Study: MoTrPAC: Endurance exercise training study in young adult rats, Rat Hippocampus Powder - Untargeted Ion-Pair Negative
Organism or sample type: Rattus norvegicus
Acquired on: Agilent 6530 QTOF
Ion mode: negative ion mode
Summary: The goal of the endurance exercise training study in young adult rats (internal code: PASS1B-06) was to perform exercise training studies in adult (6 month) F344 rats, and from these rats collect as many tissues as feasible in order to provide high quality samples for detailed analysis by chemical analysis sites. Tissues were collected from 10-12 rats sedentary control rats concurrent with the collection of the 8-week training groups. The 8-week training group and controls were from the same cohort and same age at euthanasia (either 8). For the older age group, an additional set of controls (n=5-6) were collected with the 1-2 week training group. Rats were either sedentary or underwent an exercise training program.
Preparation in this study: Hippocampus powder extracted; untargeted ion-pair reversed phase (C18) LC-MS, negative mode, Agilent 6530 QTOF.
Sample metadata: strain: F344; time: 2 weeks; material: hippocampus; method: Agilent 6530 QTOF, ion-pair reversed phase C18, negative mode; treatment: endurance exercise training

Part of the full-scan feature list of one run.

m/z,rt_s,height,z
974.503,606,6.8e3,-
868.440,607,3.4e4,1
865.465,607,2.4e4,1
1062.556,608,4.4e4,1
1059.581,608,2.4e4,1
825.470,612,1.2e4,1
678.985,612,1.1e4,1
828.445,613,1.7e4,1
912.466,615,2.0e4,1
909.492,615,1.4e4,1
1103.606,616,2.7e4,1
1106.582,617,5.4e4,1
422.088,617,3.7e4,1
444.069,617,9.8e3,1
1150.608,620,7.1e4,1
1147.632,620,3.2e4,1
872.471,620,1.3e4,1
869.496,620,9.1e3,1
1194.634,621,3.5e4,1
956.492,621,1.2e4,1
953.516,622,6.8e3,1
999.192,624,1.6e4,1
673.120,624,1.4e4,1
615.140,624,9.6e3,1
629.156,625,3.2e5,1
607.174,625,2.8e5,1
303.084,625,2.8e5,1
955.228,625,9.0e4,1
651.138,625,6.9e4,1
977.210,625,5.4e4,1
285.073,625,4.7e4,1
325.065,625,2.1e4,1
645.122,625,8.8e3,1
388.061,625,7.6e3,1
971.196,625,7.0e3,1
1191.658,628,2.1e4,1
788.139,629,1.8e4,1
766.157,629,9.4e3,1
687.107,630,1.7e4,1
462.067,631,4.3e4,1
925.141,631,1.0e4,1
484.049,632,2.2e4,1
947.123,632,1.1e4,1
691.276,633,6.0e4,1
408.130,633,2.8e4,1
345.135,633,1.4e4,1
713.258,633,7.4e3,1
427.137,633,7.2e3,1
61.989,634,6.8e3,-
430.112,634,6.7e3,1
579.027,639,3.2e4,1
686.141,640,1.4e4,-
521.983,641,6.7e3,-
784.150,643,3.9e4,1
806.132,643,8.0e3,1
663.114,649,2.0e4,1
320.063,649,1.3e4,1
685.096,649,8.2e3,1
849.040,651,1.3e4,1
744.085,653,1.6e4,1
505.989,654,9.2e4,1
1012.985,654,1.9e4,1
1034.967,654,1.6e4,1
1056.949,654,8.6e3,1
527.971,655,1.9e4,1
130.944,672,9.7e3,1
1124.087,676,6.7e3,1
1071.175,677,6.9e4,1
1093.157,677,2.9e4,1
1137.121,677,7.3e3,1
124.984,678,2.0e4,-
1115.138,678,1.4e4,1
326.193,679,3.0e4,-
766.105,682,2.3e5,1
788.087,682,6.1e4,1
873.064,682,1.6e4,1
810.069,683,1.9e4,1
895.047,683,1.7e4,1
1065.000,683,8.1e3,1
830.100,688,1.7e4,1
808.118,689,4.5e4,1
402.298,715,1.0e4,1
399.323,715,8.4e3,1
980.017,733,1.5e5,1
982.991,733,1.3e5,1
955.972,733,6.8e3,-
473.218,809,2.4e4,1
59.014,809,8.7e3,-
558.328,809,7.6e3,1
448.174,819,6.9e3,1
277.181,821,7.8e3,1
537.344,825,7.2e3,1
542.334,827,4.2e5,1
539.359,827,3.6e5,1
61.989,827,1.7e5,-
1019.704,827,1.7e4,1
141.017,827,8.0e3,-
838.544,827,7.3e3,1
621.362,827,6.9e3,1
515.314,827,6.8e3,1
146.966,828,1.2e4,-
59.014,837,9.6e3,-
362.255,837,6.9e3,1
470.261,849,1.5e4,-
146.962,853,8.3e3,-
654.401,856,7.5e3,1
470.249,858,1.7e4,-
326.184,859,2.1e4,1
531.290,862,9.9e5,1
716.499,862,7.6e5,1
732.493,862,5.1e5,1
660.437,862,4.8e5,1
553.270,862,2.3e5,1
267.140,862,9.1e4,-
841.399,862,3.2e4,1
730.513,862,2.3e4,-
725.462,862,2.0e4,-
702.482,862,1.9e4,-
673.401,862,9.3e3,-
1011.349,862,6.8e3,-
96.959,863,1.1e4,-
265.141,864,1.7e6,1
529.338,864,3.2e5,1
350.116,864,1.1e5,1
347.141,864,4.8e4,1
638.245,864,4.1e4,1
435.091,864,2.1e4,1
429.142,864,1.9e4,-
723.220,864,1.7e4,1
926.374,864,1.5e4,1
563.293,864,1.4e4,1
268.142,864,1.2e4,-
432.117,864,9.8e3,-
764.497,864,9.7e3,1
748.500,864,8.0e3,1
808.195,864,7.6e3,1
585.275,864,7.5e3,-
520.066,864,7.3e3,-
511.143,864,7.2e3,-
1186.116,864,7.2e3,1
297.145,866,5.2e4,1
561.343,866,1.2e4,1
1197.690,872,2.4e4,1
1156.641,873,2.2e4,1
1112.615,873,1.6e4,1
1153.665,873,1.6e4,1
1109.641,873,1.2e4,1
1068.590,873,9.8e3,1
1065.614,873,7.0e3,1
982.966,875,2.0e4,-
979.991,875,1.8e4,-
481.299,876,7.8e3,-
311.169,879,1.6e5,1
620.292,880,6.9e4,-
575.373,880,4.3e4,1
421.227,880,2.5e4,-
396.146,880,2.0e4,1
301.166,880,1.5e4,-
361.188,880,1.1e4,1
481.124,880,8.2e3,1
501.344,880,7.7e3,-
393.171,880,6.8e3,1
199.170,881,2.0e4,1
555.273,882,3.6e4,1
643.288,882,1.2e4,1
982.991,883,1.9e4,-
531.272,883,1.7e4,1
619.288,884,2.1e5,-
704.265,884,2.7e4,1
621.295,884,1.5e4,-
701.291,884,1.2e4,-
789.243,884,1.0e4,1
653.246,885,1.2e4,1
1138.657,885,9.6e3,1
568.268,886,5.8e4,1
1006.579,886,3.6e4,1
1003.604,886,2.6e4,1
1050.605,886,2.4e4,-
1047.630,886,1.8e4,1
1094.633,886,1.5e4,1
1091.655,886,1.1e4,1
393.261,887,4.7e4,1
871.527,887,4.6e4,1
915.552,887,4.4e4,1
918.529,887,4.0e4,-
962.554,887,3.9e4,-
959.578,887,3.4e4,1
874.502,887,3.0e4,-
1054.637,887,7.5e3,1
920.532,887,6.7e3,-
832.474,888,1.1e4,-
61.989,889,1.6e5,-
827.500,889,3.9e4,1
783.474,889,3.1e4,1
919.580,889,3.0e4,1
739.448,889,1.9e4,1
830.476,889,1.7e4,-
124.984,889,1.7e4,-
966.586,889,1.7e4,1
1010.612,889,1.2e4,1
